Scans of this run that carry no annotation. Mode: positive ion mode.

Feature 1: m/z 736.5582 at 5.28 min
147.0655 28
184.0725 223
281.0528 50
400.9681 33
403.0293 30
419.0107 41
458.9772 57
462.9971 50
475.0039 139
539.0616 27
540.4766 158
551.0634 150
551.4952 100
563.0767 451
595.4684 66
595.4854 52
641.1180 25
664.4568 98
676.3210 34
678.5052 999
701.1898 26
723.5219 40

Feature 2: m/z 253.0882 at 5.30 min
59.0629 376
88.9366 20
114.9505 32
116.9680 652
134.9785 50
152.9894 23
195.0354 999
253.0881 111

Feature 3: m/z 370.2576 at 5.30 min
83.0823 68
143.1148 90
162.9455 191
222.0305 28
232.9843 172
240.0260 116
294.2065 32
353.3440 176
361.2501 481
361.2631 71
370.2535 999

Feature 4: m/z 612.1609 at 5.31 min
207.0325 90
209.0129 14
223.0641 263
225.0427 57
265.0194 30
266.9991 52
268.9789 10
281.0518 999
285.0118 18
297.0832 621
299.0628 310
355.0706 739
371.1025 57
373.0812 84
595.1363 220
612.1637 432

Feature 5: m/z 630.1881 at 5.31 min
207.0323 85
207.0455 21
223.0643 213
225.0423 94
250.9780 31
265.0213 24
267.0003 216
281.0505 396
297.0836 113
299.0738 121
341.0244 73
355.0696 938
371.1006 999
373.0901 71
429.0874 138
445.1207 93
447.1185 42
630.1925 956

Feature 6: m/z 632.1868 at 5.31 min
207.0325 130
223.0628 202
225.0532 236
266.9982 55
267.9958 111
269.0099 74
299.0886 195
355.0732 209
356.0645 340
356.0850 149
357.0693 751
357.0918 43
371.1044 868
372.1040 87
373.0984 941
446.1238 143
447.1245 190
632.1930 999

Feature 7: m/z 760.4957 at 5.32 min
124.9994 16
184.0739 268
185.0719 13
341.0139 31
352.3048 18
371.0484 41
372.0535 67
489.0654 10
565.0943 34
566.0811 79
575.4982 753
619.4721 363
701.5563 175
701.5941 19
702.5609 999
726.5462 26
760.5052 804

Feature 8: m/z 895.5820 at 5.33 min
184.0726 281
195.0286 13
683.5253 25
696.5137 17
701.5561 999
720.5443 43
882.5839 364
882.6092 19
882.6348 29
895.5809 205

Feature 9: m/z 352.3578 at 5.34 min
57.0720 12
59.0617 42
86.1048 7
99.0410 16
141.1220 9
149.0249 19
195.0562 33
208.8728 57
232.9851 139
251.0058 38
270.2797 52
274.9401 53
311.1491 14
335.2272 44
335.2805 51
352.3590 999

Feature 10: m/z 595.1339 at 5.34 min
207.0295 44
223.0631 114
225.0405 76
265.0211 198
266.9997 99
281.0507 999
285.0079 51
297.0798 442
297.0951 70
299.0653 319
355.0687 791
356.0669 19
371.1148 59

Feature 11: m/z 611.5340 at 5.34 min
59.0667 97
162.1007 81
223.0642 166
281.0512 425
297.0831 314
299.0623 55
299.0763 55
355.0691 512
356.0669 90
373.0844 61
430.0867 33
594.4401 39
595.1423 116
611.5289 999

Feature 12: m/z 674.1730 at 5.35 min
147.0674 172
207.0333 91
223.0680 255
281.0519 482
297.0801 165
341.0186 149
343.0751 128
355.0715 65
357.0447 131
400.9809 374
417.0904 142
419.0105 189
475.0015 768
489.0584 834
551.0047 109
563.0790 999
567.0967 138
567.1371 83
579.0737 83
579.1031 958
657.0914 118
674.1667 960

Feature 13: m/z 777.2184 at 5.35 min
59.0640 999
184.0704 154
371.0495 113

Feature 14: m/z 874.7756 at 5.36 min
59.0625 28
184.0722 22
195.0349 62
253.0902 66
575.5030 394
576.5005 23
577.5129 217
599.5367 17
601.5128 316
602.5089 17
603.5187 101
622.3780 18
679.3541 18
679.3983 18
680.3596 25
680.4005 361
689.6359 286
691.4528 50
691.5140 50
816.3682 34
816.5618 27
874.7806 999

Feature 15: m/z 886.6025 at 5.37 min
184.0735 80
609.5195 143
699.5328 46
699.5593 12
700.5380 193
701.5413 999
828.5505 713
869.5571 75
883.7010 28

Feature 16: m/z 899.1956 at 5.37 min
59.0609 37
59.0674 87
184.0772 66
599.4879 356
599.5126 119
601.4804 119
601.5200 500
701.5353 171
704.4990 548
704.5246 376
881.7784 48
899.1969 999

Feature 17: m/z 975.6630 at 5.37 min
59.0641 82
636.3899 63
780.5466 70
781.5682 211
915.5750 285
975.6675 999

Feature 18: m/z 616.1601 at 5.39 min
223.0636 142
224.0641 107
225.0613 228
281.0499 223
282.0504 224
283.0491 585
284.0493 242
285.0467 207
297.0814 166
298.0866 130
299.0792 549
300.0773 110
301.0652 331
303.0559 91
355.0644 95
356.0658 102
357.0660 568
358.0679 293
359.0647 389
373.0887 74
599.1319 480
616.1589 999

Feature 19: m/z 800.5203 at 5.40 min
146.9789 6
184.0718 18
217.1598 10
218.1657 6
219.1758 18
220.1774 13
313.2769 11
450.2803 8
476.0049 8
477.0046 11
572.2919 9
595.4813 24
599.4998 24
617.4498 121
627.0469 7
627.0716 9
627.0980 13
741.4438 135
741.4918 8
742.5341 23
783.5371 15
800.5151 999

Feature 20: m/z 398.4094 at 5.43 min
59.0626 999
59.0852 45
149.0220 30
316.1815 30
338.1889 61
340.3518 264
340.3704 77
363.3660 47
398.4143 293

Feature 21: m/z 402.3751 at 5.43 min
95.0852 13
121.1000 33
123.1154 18
133.1018 38
135.1211 23
145.1002 32
147.1154 76
149.1352 48
151.1504 24
159.1180 54
161.1316 63
163.1461 17
173.1297 35
199.1504 19
203.1859 19
229.1918 50
283.2484 44
285.2621 44
342.3596 61
367.3365 999
385.3433 64
402.3691 79

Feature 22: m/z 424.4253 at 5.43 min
59.0626 999
89.0617 23
133.0842 14
149.0229 29
239.1487 77
364.0806 26
364.2483 13
364.2565 29
407.3482 55
424.4259 502

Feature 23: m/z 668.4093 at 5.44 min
121.0653 12
141.0748 13
159.0791 71
175.0140 14
195.0372 10
215.1419 55
231.0724 25
251.1084 17
253.1255 110
271.2048 39
301.2644 12
309.1904 38
539.2498 124
595.3179 287
595.3589 26
651.3803 999
668.4058 154

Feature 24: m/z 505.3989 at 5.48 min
59.0624 563
59.0723 100
400.9751 29
444.9911 45
505.3970 999

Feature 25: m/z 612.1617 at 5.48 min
73.0506 14
207.0325 78
221.0844 12
223.0641 230
225.0426 49
265.0242 13
267.0005 59
281.0502 624
285.0065 19
297.0821 347
299.0616 189
326.9681 16
355.0688 777
371.1010 141
373.0831 54
400.9915 39
415.0312 17
489.0480 23
505.0718 21
505.0896 21
595.1335 137
612.1588 999

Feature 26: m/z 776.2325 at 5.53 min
149.0438 18
207.0321 22
221.0852 20
223.0631 113
266.9990 102
268.9775 16
281.0508 261
285.0097 29
297.0823 110
299.0625 58
341.0180 238
355.0702 691
359.0281 49
371.1011 663
389.1135 40
415.0364 55
429.0887 369
445.1208 387
503.1073 249
519.1392 89
741.1938 247
776.2306 999

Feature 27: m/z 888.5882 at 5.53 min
184.0726 235
185.0754 22
550.3259 16
601.5284 11
694.5340 24
695.4988 18
828.4999 13
830.5635 26
871.5483 13
878.5658 527
879.5684 999
880.5715 824
881.5693 242

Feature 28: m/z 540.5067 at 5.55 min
59.0572 92
59.0647 230
133.0814 46
282.0511 67
327.2029 505
390.9783 79
540.5079 999

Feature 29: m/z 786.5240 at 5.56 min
601.5166 999
645.4843 217
786.5200 569

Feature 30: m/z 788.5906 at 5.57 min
184.0733 180
269.2273 11
313.2739 77
597.5980 10
599.5012 905
601.5134 83
602.5245 132
603.5233 592
645.4969 20
646.4850 28
647.4924 115
728.2021 15
730.5372 999
771.5117 120

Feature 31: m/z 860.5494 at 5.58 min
100.1125 34
184.0764 26
241.1703 11
385.2743 21
389.3131 13
457.1885 11
536.9598 15
550.3165 12
624.4998 56
673.3023 14
675.5314 999
687.0516 39
687.0719 14
728.5768 20
800.1356 12
800.4311 24
800.4623 16
808.5705 12
829.5328 15
842.6092 37
843.4836 26
860.5391 827

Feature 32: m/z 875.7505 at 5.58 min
184.0697 110
195.0420 105
253.0886 80
575.4937 345
575.5188 90
576.5023 432
577.5073 120
577.5348 241
578.5018 181
578.5344 116
598.5374 92
601.5108 118
601.5485 92
602.5108 152
602.5324 257
604.5342 339
690.6448 999
690.6685 197
760.6200 138
778.5316 175
817.5654 465
854.5706 220

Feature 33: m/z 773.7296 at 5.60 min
184.0749 999
221.0924 87
313.2782 243
314.2761 155
337.2664 113
340.3054 86
362.2764 89
444.2492 99
576.4843 154
576.5176 196
587.5121 113
588.5087 525
593.5121 85
600.4943 315
601.5095 258
601.5264 236
647.5383 89
715.5704 610
719.6183 94
738.5595 159
742.5500 127
755.6251 128

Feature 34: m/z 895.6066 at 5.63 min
184.0712 102
283.0192 24
518.5031 10
536.4982 22
635.4928 30
635.5105 23
698.5461 12
782.1771 41
808.5892 13
832.4560 39
833.4382 13
835.3930 19
835.4534 42
837.5135 16
837.5712 278
860.5771 10
860.6258 41
878.4514 11
878.5735 74
878.5990 42
878.6304 31
895.6061 999

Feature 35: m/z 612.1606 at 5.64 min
207.0316 110
209.0111 21
223.0634 306
225.0416 49
265.0217 22
266.9992 90
281.0509 673
285.0063 28
297.0823 464
299.0617 214
341.0233 20
355.0701 961
371.1022 186
373.0803 84
400.9808 68
415.0356 28
474.9999 31
489.0594 17
505.0836 63
577.1341 21
595.1364 368
612.1646 999

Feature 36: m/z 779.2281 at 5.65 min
281.0504 47
282.0505 42
283.0459 39
343.0172 43
355.0713 87
356.0699 110
357.0685 118
358.0685 77
371.1030 92
372.1030 115
373.0999 122
374.0990 86
430.0888 57
431.0870 68
432.0879 59
446.1190 62
447.1175 64
448.1196 66
505.1050 38
506.1042 57
744.1946 137
779.2296 999

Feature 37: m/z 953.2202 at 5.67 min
184.0742 497
195.0370 999
544.3455 68
550.3184 69
624.2802 49
671.5080 101
757.5479 161
757.5764 81
758.5550 410
758.5832 54
758.6071 54
854.5535 193
854.5703 150
854.5838 50
892.5248 87
953.2299 219

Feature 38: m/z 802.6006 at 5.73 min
203.1429 63
204.1465 25
219.1743 999
220.1773 657
567.3603 16
617.3411 14
673.4008 19
728.4642 10
729.4670 88
784.5236 19
785.5278 372
799.9761 31

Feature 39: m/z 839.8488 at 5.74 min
184.0730 62
695.4981 15
696.5062 180
697.5084 175
698.5126 999
780.5531 33
781.5565 488
830.5703 30
831.5713 32
836.5187 11

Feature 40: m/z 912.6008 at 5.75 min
184.0730 181
635.5340 131
669.4678 24
669.4982 20
718.5369 744
718.6190 20
725.5575 36
726.5434 111
727.3410 12
727.5524 567
793.4950 12
852.5229 33
854.5681 999
895.5518 48
895.5793 12
895.6189 13

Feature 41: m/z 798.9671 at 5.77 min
184.0762 58
269.2252 10
327.2896 126
340.2867 16
361.2815 28
374.2668 12
411.0576 13
507.3633 19
599.5027 23
601.5046 16
609.5286 26
609.5408 16
613.5185 999
625.5098 79
780.6650 24
781.5388 18
792.5874 30

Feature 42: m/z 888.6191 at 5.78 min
184.0727 101
611.5392 579
830.5691 999
871.5666 201
888.6174 207

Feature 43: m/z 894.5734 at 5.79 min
59.0620 17
184.0728 8
283.0181 26
385.2665 14
526.2803 10
611.5284 46
611.5507 17
617.5584 14
695.5010 581
726.5721 15
779.6351 35
780.5389 15
830.5785 40
835.5716 12
836.5202 580
836.5630 24
836.5906 64
877.5782 16
891.6907 21
894.5702 999

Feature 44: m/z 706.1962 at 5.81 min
86.0972 19
124.9997 42
184.0731 999
185.0761 311
186.0775 131
687.5721 34
703.3225 12

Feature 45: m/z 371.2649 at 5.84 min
59.0626 22
104.1049 15
116.9609 47
116.9706 95
118.9227 96
129.0632 100
136.9335 17
162.9483 343
180.9497 98
180.9597 69
184.0764 60
195.0352 490
222.0192 87
264.2614 163
264.2738 302
274.2685 48
328.9943 53
354.3772 529
362.2538 396
371.2642 999

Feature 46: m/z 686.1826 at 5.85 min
73.0499 22
149.0480 13
207.0305 20
207.0408 14
223.0649 93
266.9996 112
268.9780 27
281.0510 183
285.0086 56
297.0813 74
299.0612 55
341.0182 83
355.0706 991
359.0239 17
359.0361 18
371.1018 760
373.0800 61
429.0883 117
429.1208 18
445.1207 98
683.9806 19
686.1772 999

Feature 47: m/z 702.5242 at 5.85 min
184.0647 51
184.0751 350
223.0681 102
225.0571 37
265.2645 61
281.0540 237
282.2802 999
297.0863 21
308.2985 87
341.0138 271
341.0329 173
355.0661 335
355.0819 317
371.0968 549
371.1134 231
429.0622 77
429.0822 354
445.1237 387
519.1382 57
667.1917 129
685.4996 180
702.5286 472

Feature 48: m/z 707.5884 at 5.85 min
86.0977 15
124.9998 40
184.0735 999
185.0765 272
186.0773 13
705.2715 43

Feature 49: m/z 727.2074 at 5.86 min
59.0624 32
86.0966 27
146.9815 53
184.0680 36
502.4931 15
503.4987 15
523.4667 21
542.4865 287
543.4926 566
544.5057 78
545.4515 77
666.4813 411
667.4832 999
668.4964 26
669.4384 171
669.4703 29
706.5339 86
725.5524 935
727.2048 118

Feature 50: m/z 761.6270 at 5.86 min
184.0733 280
685.5579 14
703.5718 999
761.6203 119

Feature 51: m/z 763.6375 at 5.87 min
184.0734 53
185.0765 14
577.5175 120
578.5208 999
621.4801 14
622.4857 166
703.5785 27
704.5728 35
705.5795 231

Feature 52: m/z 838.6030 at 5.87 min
184.0737 116
653.5342 33
653.5562 17
695.2693 10
696.5096 15
697.5144 640
780.5524 999
838.6028 163

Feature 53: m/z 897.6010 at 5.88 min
184.0734 174
637.5565 11
685.5611 12
703.5704 999
897.6046 178

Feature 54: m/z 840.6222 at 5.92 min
184.0728 152
653.5427 31
654.5472 16
655.5503 66
697.5169 46
698.5211 104
699.5250 690
782.5681 999

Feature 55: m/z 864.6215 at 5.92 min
184.0732 114
587.5401 12
679.5536 20
804.5030 34
806.5674 999

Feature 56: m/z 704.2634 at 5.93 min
86.0981 19
124.9993 37
184.0735 999
185.0771 24
431.0968 13
685.5646 14

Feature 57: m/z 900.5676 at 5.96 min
184.0729 112
706.5341 999
751.2893 17
791.3259 14
869.3691 36
900.5606 280

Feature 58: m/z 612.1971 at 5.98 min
147.0621 52
207.0305 63
209.0448 48
209.0519 80
223.0692 99
225.0426 33
265.0259 54
266.9985 288
281.0531 519
285.0115 74
297.0836 124
299.0635 388
340.9994 61
341.0148 237
341.0281 41
355.0727 999
357.0730 42
371.1026 467
429.0874 437
445.1290 209
503.1016 74
612.2031 561

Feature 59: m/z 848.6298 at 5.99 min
184.0737 117
549.4841 21
551.5112 13
566.2176 16
575.4957 29
575.5139 18
577.5267 54
788.0384 12
788.5793 16
790.5741 999
792.2615 16
848.6210 352

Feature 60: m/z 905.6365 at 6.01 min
341.3055 39
342.3091 29
627.5350 189
628.5381 999
888.5671 162

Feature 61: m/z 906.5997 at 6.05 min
184.0731 124
341.3041 10
342.3100 9
343.3112 5
627.5318 52
628.5333 92
629.5389 287
889.5668 67
906.5969 999

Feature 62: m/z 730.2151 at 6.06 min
86.0974 14
125.0020 35
184.0731 999
711.5700 25

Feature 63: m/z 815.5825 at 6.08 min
125.0010 18
184.0732 262
185.0766 16
342.3110 20
343.3087 11
496.3498 15
628.5389 101
629.5411 80
629.5654 14
630.5466 287
673.5222 83
674.5214 919
755.5454 17
804.0001 15
804.9489 13
806.5667 999
806.6306 11
807.5685 673

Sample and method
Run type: pooled QC
Method: positive ion mode
Dataset: Metabolomics Workbench ST000667 - GNPS - Diabetic Microvascular Plasma/Tissue Comparison
Repository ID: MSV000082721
